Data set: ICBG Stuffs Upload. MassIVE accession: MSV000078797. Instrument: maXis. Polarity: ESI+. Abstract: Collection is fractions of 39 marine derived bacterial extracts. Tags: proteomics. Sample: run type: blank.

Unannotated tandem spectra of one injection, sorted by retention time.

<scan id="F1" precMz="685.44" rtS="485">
<productMz>94.51 107.05 135.00 138.74 155.04 158.97 201.00 226.95 253.02 272.97 279.11 327.30 344.90 367.16 404.84 415.19 465.24 483.41 497.26 500.38 522.27 537.31 569.38 572.24 625.54 639.76 640.50 643.29 644.29 645.32 682.82 683.47 685.34 685.43 685.54 685.64</productMz>
<RelativeIntensity>24 21 22 25 21 24 23 50 26 23 22 32 22 24 24 22 24 22 24 27 21 22 26 22 24 27 26 58 32 25 23 51 24 100 34 21</RelativeIntensity>
</scan>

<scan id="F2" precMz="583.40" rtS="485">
<productMz>100.62 107.96 143.01 188.32 224.91 226.95 240.91 241.92 244.89 262.87 262.90 264.44 273.18 302.15 328.14 330.87 372.23 384.84 401.26 456.86 464.30 471.18 516.28 527.48 540.83 548.35 564.37 575.87 581.39 581.74 583.39</productMz>
<RelativeIntensity>25 18 21 17 27 18 17 20 18 14 17 17 16 22 15 14 14 17 17 18 15 19 16 16 17 23 14 19 20 14 100</RelativeIntensity>
</scan>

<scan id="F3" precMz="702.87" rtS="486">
<productMz>90.97 106.95 135.57 139.11 158.96 211.11 218.32 223.90 226.95 230.93 249.18 253.09 284.88 287.19 302.81 321.25 332.31 344.77 345.85 362.94 386.88 429.33 467.31 491.29 534.89 578.25 589.32 593.18 659.28 659.43 667.94 668.42 686.42 700.47 701.13 702.56</productMz>
<RelativeIntensity>11 16 12 11 99 12 12 12 100 12 12 13 13 11 11 13 14 14 14 14 11 12 12 11 12 13 12 13 14 12 13 13 14 25 14 14</RelativeIntensity>
</scan>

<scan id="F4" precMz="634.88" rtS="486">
<productMz>47.08 56.41 139.08 140.38 158.96 195.14 200.37 219.13 221.11 226.95 227.95 230.99 293.24 295.94 301.09 305.12 344.83 362.93 388.28 419.27 430.90 509.27 518.36 525.37 526.15 547.76 548.36 598.38 598.83 598.91 601.39 619.44 631.45 632.52 633.29 634.94</productMz>
<RelativeIntensity>15 15 17 20 100 16 15 20 14 76 17 15 14 13 17 14 14 15 15 14 15 14 15 13 14 19 18 18 14 15 15 20 24 16 16 35</RelativeIntensity>
</scan>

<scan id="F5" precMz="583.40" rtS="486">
<productMz>111.00 158.96 187.10 193.08 199.46 211.32 235.12 240.92 240.94 241.90 244.89 245.03 262.91 277.17 284.80 287.15 308.90 312.87 319.13 330.88 382.83 465.24 512.29 523.51 536.99 546.80 565.31 567.36 570.79 575.39 576.89 580.34 580.39 580.81 581.46 583.39</productMz>
<RelativeIntensity>17 16 12 14 17 12 18 29 15 15 13 17 13 13 16 19 15 13 12 12 14 13 18 18 17 18 15 12 13 15 18 12 12 13 14 100</RelativeIntensity>
</scan>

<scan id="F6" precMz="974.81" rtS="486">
<productMz>99.35 147.33 158.96 158.98 204.62 226.95 226.99 227.95 293.16 294.94 297.00 298.92 325.18 326.99 362.93 363.94 429.39 430.91 430.95 431.91 437.18 439.26 448.74 462.34 465.15 472.30 487.42 494.33 498.91 499.32 577.76 638.02 681.82 784.53 838.87 974.62</productMz>
<RelativeIntensity>15 20 33 16 13 100 18 14 14 18 16 14 15 15 27 16 16 33 16 15 13 15 15 13 13 18 15 13 21 14 19 17 15 15 14 14</RelativeIntensity>
</scan>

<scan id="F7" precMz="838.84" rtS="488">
<productMz>55.76 71.67 79.53 101.57 132.80 143.21 158.47 158.96 170.43 200.95 209.07 216.38 220.93 226.95 227.95 242.92 321.22 362.92 363.92 365.10 401.33 430.90 443.15 449.07 483.34 497.33 521.79 529.36 559.26 572.29 590.96 640.61 671.50 724.70 836.44 838.57</productMz>
<RelativeIntensity>11 10 9 8 11 10 8 34 8 11 11 8 10 100 8 8 8 13 15 8 13 9 8 9 9 8 9 11 9 9 9 9 11 8 8 9</RelativeIntensity>
</scan>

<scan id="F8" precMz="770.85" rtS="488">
<productMz>47.07 90.98 158.96 159.97 163.08 179.07 205.45 207.09 226.95 227.95 228.96 263.13 264.99 330.10 343.23 362.91 384.82 388.18 409.15 438.27 441.29 459.35 477.19 502.85 520.90 568.44 614.67 633.51 666.62 675.54 723.80 733.62 746.16 746.49 767.23 768.69</productMz>
<RelativeIntensity>14 17 34 14 15 15 16 14 100 18 13 16 14 15 13 19 12 13 13 12 15 13 19 13 13 12 17 19 13 13 13 12 15 17 14 12</RelativeIntensity>
</scan>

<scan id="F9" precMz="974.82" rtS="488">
<productMz>123.52 129.43 138.06 158.97 187.73 198.72 226.95 227.96 276.16 296.16 296.87 308.16 321.75 357.57 362.93 364.93 370.27 418.18 424.17 430.90 432.91 434.90 441.17 446.89 452.90 460.80 469.43 571.90 592.28 658.73 660.86 666.28 702.57 736.75 778.66 971.81</productMz>
<RelativeIntensity>23 19 17 66 27 16 100 46 18 18 26 20 24 19 52 17 21 18 19 44 17 22 19 20 18 19 20 19 17 21 17 25 23 23 24 17</RelativeIntensity>
</scan>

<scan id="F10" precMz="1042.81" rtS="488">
<productMz>108.91 144.24 150.97 158.96 180.85 189.29 226.95 227.95 284.04 295.94 331.15 356.02 375.21 377.19 382.20 430.91 430.95 485.30 496.37 498.89 503.28 505.28 512.76 542.74 566.88 568.92 572.28 616.51 632.72 683.30 685.45 698.26 718.81 743.73 795.70 985.98</productMz>
<RelativeIntensity>25 20 21 40 30 20 100 20 24 19 33 31 20 26 22 48 25 27 20 30 31 25 31 20 23 19 27 26 26 20 24 20 24 22 22 21</RelativeIntensity>
</scan>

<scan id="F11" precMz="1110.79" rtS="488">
<productMz>86.91 133.06 226.95 226.99 233.07 309.09 344.24 347.25 362.92 404.90 408.30 430.92 431.93 447.36 498.92 498.96 508.25 562.96 567.91 597.79 599.79 634.86 685.41 727.58 727.71 737.73 784.02 794.83 814.81 833.76 840.56 844.40 922.79 977.95 1044.90 1079.12</productMz>
<RelativeIntensity>27 22 100 18 22 14 15 19 34 18 19 30 15 17 27 18 17 15 18 15 17 15 16 15 18 15 22 19 15 18 19 15 17 16 15 20</RelativeIntensity>
</scan>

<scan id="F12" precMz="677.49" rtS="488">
<productMz>115.08 135.00 136.01 137.06 144.92 158.96 200.96 226.95 260.87 270.97 324.84 350.88 363.20 379.26 404.25 422.85 469.14 505.37 508.04 557.81 561.37 606.93 607.35 611.38 618.39 624.29 635.21 640.42 654.08 656.92 660.65 662.46 664.30 675.34 675.43 677.48</productMz>
<RelativeIntensity>55 41 35 39 45 45 52 42 39 47 47 39 41 43 42 48 42 61 39 38 44 48 37 38 36 39 43 40 52 59 40 42 45 50 42 100</RelativeIntensity>
</scan>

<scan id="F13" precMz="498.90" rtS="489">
<productMz>76.85 90.98 109.11 123.85 142.08 158.97 158.99 162.90 162.94 184.89 186.90 202.91 226.95 230.92 232.94 237.15 249.15 250.89 309.13 314.21 316.23 338.91 367.19 375.19 394.20 413.20 431.28 443.32 451.27 477.00 481.85 494.41 496.05 496.34 497.33 498.57</productMz>
<RelativeIntensity>24 21 24 26 21 100 37 23 25 51 38 21 21 27 20 26 23 26 14 22 15 33 18 21 15 26 24 37 17 30 13 7 19 13 22 12</RelativeIntensity>
</scan>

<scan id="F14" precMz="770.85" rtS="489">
<productMz>47.71 52.99 92.76 123.11 132.57 137.73 145.26 158.96 226.95 226.98 230.93 242.93 248.54 277.18 279.16 292.12 295.14 333.21 362.93 375.22 391.15 418.34 430.26 430.92 438.84 610.79 652.46 693.32 709.17 712.62 731.76 739.50 749.02 770.61 770.65 770.83</productMz>
<RelativeIntensity>13 16 15 13 17 15 14 48 100 13 13 14 14 20 16 16 20 14 33 19 13 15 16 21 13 16 20 14 14 13 15 15 14 14 13 14</RelativeIntensity>
</scan>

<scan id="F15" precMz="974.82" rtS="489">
<productMz>158.97 162.95 226.95 227.96 240.19 294.95 298.93 329.25 344.26 362.92 365.28 373.01 389.86 399.22 415.19 430.92 481.85 498.88 498.92 522.81 556.43 567.02 624.82 634.86 667.54 678.72 693.79 716.28 736.68 751.47 832.74 902.60 915.79 918.74 971.49 972.53</productMz>
<RelativeIntensity>25 23 100 24 24 40 17 17 17 52 22 18 20 22 18 47 20 20 17 22 21 21 17 21 19 18 17 29 18 17 16 22 18 17 21 19</RelativeIntensity>
</scan>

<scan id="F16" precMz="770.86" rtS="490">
<productMz>62.17 80.90 125.41 148.25 158.96 159.97 175.05 178.91 192.07 220.10 226.40 226.95 227.37 227.96 252.94 294.94 302.37 331.12 362.92 364.93 371.25 385.15 395.86 403.29 436.28 465.80 480.80 498.91 568.49 640.76 642.95 698.95 733.95 767.74 768.67 770.73</productMz>
<RelativeIntensity>14 13 17 15 52 13 15 13 15 16 14 100 14 15 19 15 15 16 23 13 18 13 19 18 13 14 15 14 13 15 14 16 15 21 14 16</RelativeIntensity>
</scan>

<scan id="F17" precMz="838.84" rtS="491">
<productMz>48.46 57.38 95.08 100.07 105.39 154.95 157.64 158.97 173.08 174.09 215.05 226.95 227.95 236.50 266.88 290.15 290.93 292.19 294.93 304.90 333.28 362.92 363.94 430.91 430.93 448.19 489.38 508.12 552.82 585.43 634.69 737.71 741.68 744.07 777.64 819.26</productMz>
<RelativeIntensity>17 15 20 19 18 18 15 40 14 16 18 100 15 13 16 15 13 16 32 15 12 78 15 14 15 13 17 14 13 13 15 14 14 13 15 15</RelativeIntensity>
</scan>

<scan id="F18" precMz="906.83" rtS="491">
<productMz>59.21 135.00 143.11 150.98 158.96 160.12 226.95 263.08 282.87 294.94 317.12 320.19 328.53 352.17 362.92 393.10 400.57 405.03 430.92 432.87 483.95 498.89 563.87 566.88 592.85 637.28 637.34 700.75 708.52 716.73 758.22 791.36 793.65 892.76 903.12 904.09</productMz>
<RelativeIntensity>10 13 14 16 20 10 100 10 13 10 11 12 9 9 21 10 10 10 29 12 13 11 9 13 10 10 10 12 10 12 9 9 11 11 17 11</RelativeIntensity>
</scan>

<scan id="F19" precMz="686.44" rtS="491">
<productMz>111.00 147.12 150.14 165.02 191.98 239.14 240.10 241.07 241.24 263.13 270.97 276.93 283.12 310.24 333.27 343.23 344.95 345.90 363.39 439.87 456.83 529.42 538.18 541.37 579.06 583.39 619.46 643.61 650.43 657.47 683.42 683.62 684.57 686.05 686.43 686.54</productMz>
<RelativeIntensity>25 29 29 22 29 22 22 28 29 26 21 23 21 22 21 24 27 21 39 23 21 27 21 26 28 22 24 28 22 29 34 26 38 24 100 31</RelativeIntensity>
</scan>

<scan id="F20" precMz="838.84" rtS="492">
<productMz>58.99 92.66 104.16 137.07 147.42 158.96 159.39 205.13 208.53 226.13 226.95 227.96 228.96 230.92 278.14 294.93 294.97 329.23 362.92 363.93 399.20 430.92 439.13 454.80 494.26 506.74 511.34 534.31 751.51 776.73 802.48 836.19 836.78 838.52 838.64 838.76</productMz>
<RelativeIntensity>11 13 11 10 13 59 10 10 11 13 100 11 10 10 9 17 12 18 22 12 15 23 11 10 10 13 10 14 10 14 11 13 10 10 10 12</RelativeIntensity>
</scan>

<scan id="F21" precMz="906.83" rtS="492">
<productMz>101.33 118.31 132.98 139.83 158.96 187.06 191.17 193.08 223.88 226.83 226.95 227.96 256.97 294.93 294.95 298.92 317.21 343.14 362.92 363.00 371.17 402.86 411.29 419.24 430.91 436.82 521.75 523.19 629.76 671.11 714.72 746.87 903.13 903.69 904.17 906.48</productMz>
<RelativeIntensity>13 15 15 13 44 13 13 19 13 14 100 22 12 18 18 15 15 13 30 16 14 15 12 14 77 14 17 13 17 14 13 13 18 15 15 14</RelativeIntensity>
</scan>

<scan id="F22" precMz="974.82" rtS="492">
<productMz>95.62 107.15 122.10 135.00 158.97 173.09 226.95 254.69 270.98 295.11 296.94 298.91 329.25 362.93 430.92 434.90 498.91 499.90 500.90 508.83 511.40 563.29 566.90 567.78 587.53 588.55 637.21 705.64 750.78 769.57 797.36 865.73 895.66 905.76 971.70 972.20</productMz>
<RelativeIntensity>14 14 13 12 64 14 100 13 17 12 16 22 12 23 39 15 24 13 13 16 15 14 22 12 12 14 17 12 12 14 12 12 13 14 14 12</RelativeIntensity>
</scan>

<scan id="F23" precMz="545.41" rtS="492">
<productMz>94.48 95.09 126.48 135.01 167.03 178.99 192.93 195.01 200.07 230.93 236.13 250.16 273.54 275.10 285.90 289.16 317.21 333.27 339.98 343.22 349.19 381.29 407.43 417.36 433.32 483.86 487.32 510.13 528.41 531.32 543.28 543.32 543.47 543.52 545.16 545.40</productMz>
<RelativeIntensity>21 31 21 29 36 28 23 26 21 21 23 26 25 23 28 31 21 21 31 32 31 26 25 22 23 31 22 28 23 23 23 30 34 36 22 100</RelativeIntensity>
</scan>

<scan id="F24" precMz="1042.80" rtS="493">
<productMz>95.75 107.96 138.07 158.97 167.07 216.92 226.95 227.95 294.94 352.17 362.92 405.33 430.91 435.14 466.99 494.13 497.38 507.33 566.91 569.13 593.43 600.19 600.58 659.52 682.94 685.43 716.60 719.26 725.68 756.78 766.35 783.75 829.76 830.12 974.16 1006.15</productMz>
<RelativeIntensity>20 25 20 33 15 15 100 17 36 19 40 27 45 17 19 24 18 20 23 16 19 17 18 19 18 23 22 16 17 17 19 24 16 20 20 20</RelativeIntensity>
</scan>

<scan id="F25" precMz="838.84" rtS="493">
<productMz>61.92 92.38 97.03 125.95 131.01 135.01 141.21 158.97 166.36 174.08 205.04 226.95 231.97 242.91 281.13 294.93 294.99 334.71 342.83 362.93 363.96 364.94 430.91 430.96 431.92 436.90 443.32 495.25 503.10 624.83 698.97 706.50 806.58 830.68 835.58 836.92</productMz>
<RelativeIntensity>9 10 13 9 9 11 8 31 9 13 13 100 10 10 10 12 11 8 9 20 9 10 17 8 10 10 11 10 9 9 9 12 11 10 10 13</RelativeIntensity>
</scan>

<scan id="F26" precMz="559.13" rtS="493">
<productMz>47.95 101.83 121.04 143.79 144.21 154.43 158.96 168.07 244.89 262.91 278.13 280.89 295.14 298.91 331.02 335.85 354.78 357.07 357.95 360.15 390.22 460.35 472.36 489.33 502.37 536.44 551.97 555.36 555.84 555.89 557.04 557.42 557.48 558.76 559.14 559.41</productMz>
<RelativeIntensity>27 30 25 29 33 26 50 26 26 30 27 34 35 30 25 30 35 41 29 30 29 28 26 31 30 32 36 36 30 40 40 40 38 40 100 41</RelativeIntensity>
</scan>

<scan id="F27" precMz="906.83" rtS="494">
<productMz>59.46 135.01 151.98 158.97 175.04 197.07 199.43 226.95 258.17 275.42 283.26 294.93 298.03 298.93 299.01 314.90 362.92 365.69 404.91 415.46 428.74 430.85 430.91 466.86 496.29 498.91 530.75 561.38 567.44 615.40 616.52 655.37 693.00 843.53 856.68 904.66</productMz>
<RelativeIntensity>15 15 12 15 12 12 11 100 11 12 11 14 13 12 13 13 24 12 11 13 13 15 32 12 15 11 11 15 15 14 13 11 12 12 11 14</RelativeIntensity>
</scan>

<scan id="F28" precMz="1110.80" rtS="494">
<productMz>49.61 88.56 101.99 188.11 226.95 227.00 227.96 294.95 300.90 322.38 347.17 356.44 359.25 362.92 379.93 382.65 430.92 436.27 449.29 490.36 498.91 503.80 508.12 519.87 539.40 634.88 651.72 678.21 684.38 769.86 781.79 826.74 832.95 881.62 905.75 907.75</productMz>
<RelativeIntensity>21 20 23 21 100 31 17 18 22 26 17 19 20 31 17 19 65 20 20 19 23 26 20 27 17 20 22 25 19 18 17 20 20 21 17 23</RelativeIntensity>
</scan>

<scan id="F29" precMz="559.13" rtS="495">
<productMz>101.06 123.13 135.00 162.93 164.93 176.03 199.00 220.94 230.11 230.92 231.94 236.13 249.11 253.11 257.24 267.07 277.18 302.22 304.16 308.91 308.95 312.87 317.17 334.86 338.89 361.16 427.32 473.44 496.28 497.32 499.42 505.39 557.35 557.44 558.74 559.13</productMz>
<RelativeIntensity>24 29 25 24 24 33 25 23 24 22 29 27 33 22 23 30 29 23 26 27 22 24 22 27 25 22 23 24 30 29 31 23 28 24 24 100</RelativeIntensity>
</scan>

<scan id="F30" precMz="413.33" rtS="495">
<productMz>135.00 140.96 173.08 225.35 235.05 269.14 298.13 301.12 373.87 413.18 413.32 413.38</productMz>
<RelativeIntensity>27 16 19 17 23 20 13 10 6 20 100 22</RelativeIntensity>
</scan>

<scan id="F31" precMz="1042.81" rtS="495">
<productMz>129.72 158.96 226.95 287.16 294.94 323.27 351.34 352.89 362.92 363.06 364.23 369.19 430.91 447.84 465.22 483.81 498.89 529.48 551.07 567.91 570.84 577.78 660.87 664.93 685.41 686.40 687.49 699.57 711.31 729.83 741.79 809.60 850.61 930.73 937.06 979.15</productMz>
<RelativeIntensity>26 21 100 22 20 20 20 28 41 20 21 23 74 22 21 20 22 20 19 25 29 28 21 20 23 24 35 19 21 22 23 20 20 22 22 24</RelativeIntensity>
</scan>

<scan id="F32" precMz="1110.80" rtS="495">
<productMz>53.57 55.89 114.78 158.97 221.98 226.95 227.96 228.96 242.92 247.17 294.94 301.23 347.40 348.24 362.93 430.91 430.97 443.55 447.38 449.39 451.07 474.81 498.87 498.90 501.89 581.54 642.17 655.17 701.76 702.83 738.76 754.51 804.22 855.83 896.75 997.31</productMz>
<RelativeIntensity>27 30 32 35 28 69 29 42 38 40 54 30 26 37 26 100 28 31 35 29 32 29 31 38 28 28 32 27 29 33 39 28 33 32 31 30</RelativeIntensity>
</scan>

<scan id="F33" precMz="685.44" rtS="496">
<productMz>115.07 146.10 158.96 197.56 200.95 230.93 235.13 245.09 253.14 279.14 334.86 344.22 345.26 349.19 393.84 417.75 420.25 429.26 434.88 452.86 524.33 542.24 562.80 574.83 576.43 582.87 612.62 645.47 652.89 662.09 667.95 683.13 683.52 685.44 685.60 685.64</productMz>
<RelativeIntensity>22 26 27 20 20 23 24 24 22 26 25 21 23 25 21 23 22 21 21 22 26 22 34 25 24 21 24 22 22 30 32 25 33 100 29 28</RelativeIntensity>
</scan>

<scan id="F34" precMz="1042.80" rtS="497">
<productMz>84.64 97.18 108.73 158.96 186.05 226.95 264.89 276.96 294.21 294.94 317.14 362.93 375.30 377.20 407.19 423.25 430.91 443.30 461.35 469.82 498.90 498.94 538.83 543.99 567.88 612.75 668.64 706.86 726.45 746.73 771.82 785.23 808.78 814.67 843.69 1038.36</productMz>
<RelativeIntensity>16 15 21 55 17 100 18 15 16 16 17 43 22 14 14 14 31 16 17 15 62 16 15 18 19 16 21 16 23 18 14 19 14 15 16 15</RelativeIntensity>
</scan>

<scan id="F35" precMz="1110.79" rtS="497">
<productMz>72.21 85.84 154.82 154.89 220.72 226.95 227.96 243.94 252.88 291.15 311.84 351.08 356.23 362.93 363.00 380.91 430.91 445.29 446.82 447.38 452.30 467.23 498.90 498.94 566.92 571.50 634.88 724.34 737.49 754.72 819.55 848.79 875.85 921.64 967.12 1107.74</productMz>
<RelativeIntensity>23 19 24 30 25 100 26 19 26 32 22 24 22 78 35 22 60 24 19 31 24 31 20 19 19 22 24 23 30 23 21 28 26 20 24 21</RelativeIntensity>
</scan>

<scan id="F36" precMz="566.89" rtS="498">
<productMz>49.13 110.09 134.03 137.61 144.93 155.06 158.96 159.99 160.97 226.95 227.95 230.93 294.93 298.91 310.31 316.04 354.50 354.87 362.24 366.91 378.23 386.16 386.87 389.34 397.16 438.25 438.83 521.64 545.89 563.39 564.37 564.46 564.65 564.85 565.22 567.03</productMz>
<RelativeIntensity>13 17 15 14 17 17 93 18 17 100 13 16 14 16 16 14 18 14 15 21 25 16 14 14 15 13 16 20 16 15 20 15 15 19 17 15</RelativeIntensity>
</scan>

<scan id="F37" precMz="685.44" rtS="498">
<productMz>123.04 158.96 161.06 178.12 202.76 207.96 227.95 276.94 301.22 330.89 349.21 366.92 372.18 385.38 391.28 398.89 406.29 415.27 435.36 473.45 479.21 507.30 597.59 597.71 615.47 622.55 625.65 630.44 665.72 667.48 682.11 682.61 683.62 685.44 685.56 685.66</productMz>
<RelativeIntensity>16 15 14 14 17 13 13 16 14 17 16 13 13 13 14 12 13 16 14 13 17 12 13 12 12 15 13 13 15 13 14 15 19 100 26 13</RelativeIntensity>
</scan>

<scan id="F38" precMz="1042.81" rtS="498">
<productMz>64.98 82.75 90.98 128.44 158.96 160.97 162.05 169.19 189.05 192.45 226.95 263.15 294.94 298.97 328.21 348.86 362.92 362.99 363.84 430.91 447.28 498.91 522.83 542.02 542.74 548.44 566.90 594.89 649.73 661.09 717.75 769.80 771.87 808.07 856.96 896.75</productMz>
<RelativeIntensity>20 17 17 21 20 19 18 18 25 16 100 22 17 25 18 17 22 16 18 27 21 48 19 16 18 16 19 23 28 21 17 21 18 24 16 17</RelativeIntensity>
</scan>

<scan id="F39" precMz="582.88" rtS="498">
<productMz>90.98 106.97 137.14 155.07 158.96 175.96 176.98 191.46 191.93 216.90 226.95 235.13 280.79 298.91 300.88 308.93 331.88 334.85 338.15 348.90 349.54 356.93 378.93 387.24 431.35 455.30 492.29 509.42 511.39 514.36 567.30 575.83 580.35 581.36 582.77 582.89</productMz>
<RelativeIntensity>84 97 57 76 100 64 83 57 76 53 59 72 66 78 72 59 55 57 91 74 59 78 69 59 55 64 62 74 60 64 55 55 66 60 66 72</RelativeIntensity>
</scan>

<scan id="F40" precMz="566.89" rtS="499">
<productMz>56.82 60.55 90.79 90.98 104.11 111.52 130.16 151.15 158.96 159.97 162.95 173.13 184.89 223.09 226.95 227.95 237.11 255.03 283.89 298.10 333.18 356.64 362.93 366.90 370.87 412.82 431.25 450.21 509.36 545.86 564.30 564.40 565.29 565.33 565.34 567.25</productMz>
<RelativeIntensity>21 25 21 20 20 22 24 19 100 19 23 23 21 24 87 22 24 24 21 24 25 23 18 30 24 18 18 18 23 21 18 37 19 23 22 23</RelativeIntensity>
</scan>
